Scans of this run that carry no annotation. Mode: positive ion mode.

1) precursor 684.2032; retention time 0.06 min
mass | Abund
221.1933 | 76
266.9554 | 58
341.0651 | 425
355.0285 | 227
428.9516 | 1000

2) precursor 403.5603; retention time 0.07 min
mass | Abund
238.1311 | 73
257.9534 | 204
329.0020 | 139
334.9341 | 1000
343.2322 | 134
345.0143 | 167
356.9294 | 258
361.8622 | 55
384.8752 | 177
386.0780 | 116

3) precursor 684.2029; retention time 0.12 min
mass | Abund
267.0583 | 42
341.0810 | 302
355.0594 | 269
428.9613 | 1000

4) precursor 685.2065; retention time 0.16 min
mass | Abund
281.0890 | 48
341.0526 | 199
342.0997 | 302
355.1107 | 68
356.0576 | 167
429.0198 | 635
430.0348 | 1000

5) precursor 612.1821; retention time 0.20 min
mass | Abund
221.1838 | 67
267.0520 | 66
269.0417 | 56
283.1884 | 66
354.9706 | 552
356.0149 | 369
357.0124 | 1000
372.8251 | 105

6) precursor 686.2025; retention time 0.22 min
mass | Abund
341.0375 | 182
342.0419 | 99
343.0346 | 280
355.0237 | 163
356.9857 | 151
428.9644 | 489
429.9750 | 407
430.9541 | 1000
632.5804 | 103

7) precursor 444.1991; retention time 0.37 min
mass | Abund
195.0499 | 95
217.0459 | 55
365.2145 | 83
383.8730 | 60
384.8617 | 92
386.3036 | 205
395.2289 | 87
397.9789 | 199
406.2343 | 61
408.8444 | 157
410.3440 | 107
414.1432 | 53
425.9518 | 197
426.9080 | 1000
435.1425 | 79

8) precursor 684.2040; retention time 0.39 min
mass | Abund
267.0461 | 45
281.0226 | 59
340.9856 | 344
354.9906 | 198
428.9663 | 1000

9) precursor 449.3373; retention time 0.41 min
mass | Abund
236.1163 | 1000
309.3167 | 60
413.2234 | 97
414.1419 | 68
430.0422 | 185
431.3499 | 137
432.2816 | 238
433.0195 | 712
439.8124 | 136
441.1809 | 132

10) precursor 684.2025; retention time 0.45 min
mass | Abund
267.0334 | 43
341.0910 | 300
355.0472 | 225
428.9437 | 1000

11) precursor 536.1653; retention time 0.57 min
mass | Abund
281.0046 | 427
502.8381 | 358
518.7320 | 1000

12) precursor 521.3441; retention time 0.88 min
mass | Abund
184.0827 | 600
185.0397 | 206
503.2945 | 1000

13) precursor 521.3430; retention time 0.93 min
mass | Abund
184.0774 | 608
185.0399 | 192
503.2895 | 1000

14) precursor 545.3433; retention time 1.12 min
mass | Abund
184.0877 | 928
185.0463 | 76
526.2806 | 1000
527.2826 | 539

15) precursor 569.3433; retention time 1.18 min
mass | Abund
184.0616 | 659
185.0709 | 41
550.2931 | 1000
551.2850 | 433

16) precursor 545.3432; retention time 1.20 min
mass | Abund
184.0777 | 694
185.0840 | 52
526.2818 | 1000
527.2856 | 541

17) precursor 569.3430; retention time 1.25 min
mass | Abund
184.0363 | 510
185.0335 | 62
550.2972 | 751
551.2839 | 1000

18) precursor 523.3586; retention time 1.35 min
mass | Abund
184.0732 | 415
185.1807 | 151
505.2886 | 1000

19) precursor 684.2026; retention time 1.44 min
mass | Abund
266.9497 | 57
340.9511 | 300
355.1090 | 164
428.9389 | 1000
444.8626 | 55

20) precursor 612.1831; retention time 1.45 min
mass | Abund
221.1154 | 42
269.0613 | 75
281.1911 | 57
283.0193 | 49
355.0225 | 603
355.9741 | 464
356.9955 | 1000
373.0261 | 117
594.5768 | 55

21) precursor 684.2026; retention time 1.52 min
mass | Abund
221.0958 | 51
267.0345 | 45
340.9409 | 363
355.0493 | 227
428.9575 | 1000
429.4933 | 47

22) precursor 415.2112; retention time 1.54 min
mass | Abund
119.1121 | 1000
127.1490 | 42
133.0891 | 79
277.0790 | 44
295.0784 | 131
326.9155 | 101

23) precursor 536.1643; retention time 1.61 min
mass | Abund
280.9959 | 530
502.8524 | 355
518.7548 | 1000

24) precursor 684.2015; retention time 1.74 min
mass | Abund
267.0806 | 72
280.9993 | 51
341.0584 | 335
354.9626 | 216
428.9633 | 1000

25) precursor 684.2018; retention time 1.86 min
mass | Abund
221.1237 | 52
267.0418 | 97
340.9506 | 407
354.9312 | 180
428.9296 | 1000

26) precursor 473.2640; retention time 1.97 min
mass | Abund
230.9091 | 55
251.0000 | 50
259.9492 | 433
272.2727 | 53
323.8182 | 60
353.0000 | 58
356.9578 | 131
357.7660 | 134
405.0389 | 166
412.6797 | 123
413.9091 | 75
415.1386 | 192
426.8897 | 1000
427.4292 | 362
428.2109 | 688
430.7711 | 104
431.2758 | 220
452.9055 | 383
455.2602 | 257

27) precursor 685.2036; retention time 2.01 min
mass | Abund
340.9836 | 295
342.0503 | 220
355.0596 | 142
355.9949 | 213
428.9663 | 620
429.8966 | 1000

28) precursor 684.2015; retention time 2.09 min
mass | Abund
268.1209 | 43
340.8613 | 184
341.9564 | 70
342.9843 | 215
355.1126 | 116
356.0060 | 90
357.0238 | 71
429.0035 | 432
429.9170 | 460
430.9317 | 1000

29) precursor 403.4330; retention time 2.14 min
mass | Abund
190.0000 | 64
217.0037 | 336
226.9486 | 127
251.7722 | 109
266.8684 | 133
278.1859 | 237
286.7880 | 250
321.0909 | 46
334.8619 | 1000
336.7273 | 49
343.0766 | 144
345.0705 | 414
351.3225 | 127
356.8087 | 637
357.3636 | 44
358.2281 | 95
366.9916 | 261
368.1390 | 96
385.1964 | 657
395.0232 | 311

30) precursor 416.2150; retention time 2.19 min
mass | Abund
119.1266 | 1000
120.1092 | 587
127.1331 | 66
134.1797 | 44
295.0216 | 78
296.0098 | 174
370.9511 | 97

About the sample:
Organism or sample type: Mus musculus
Mass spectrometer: LTQ-FT Thermo Scientific
This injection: material: hepatocyte lipid droplets; method: TG positive mode LC-MS, LTQ ion trap; genotype: wild type; treatment: fasted, normal chow diet
Project: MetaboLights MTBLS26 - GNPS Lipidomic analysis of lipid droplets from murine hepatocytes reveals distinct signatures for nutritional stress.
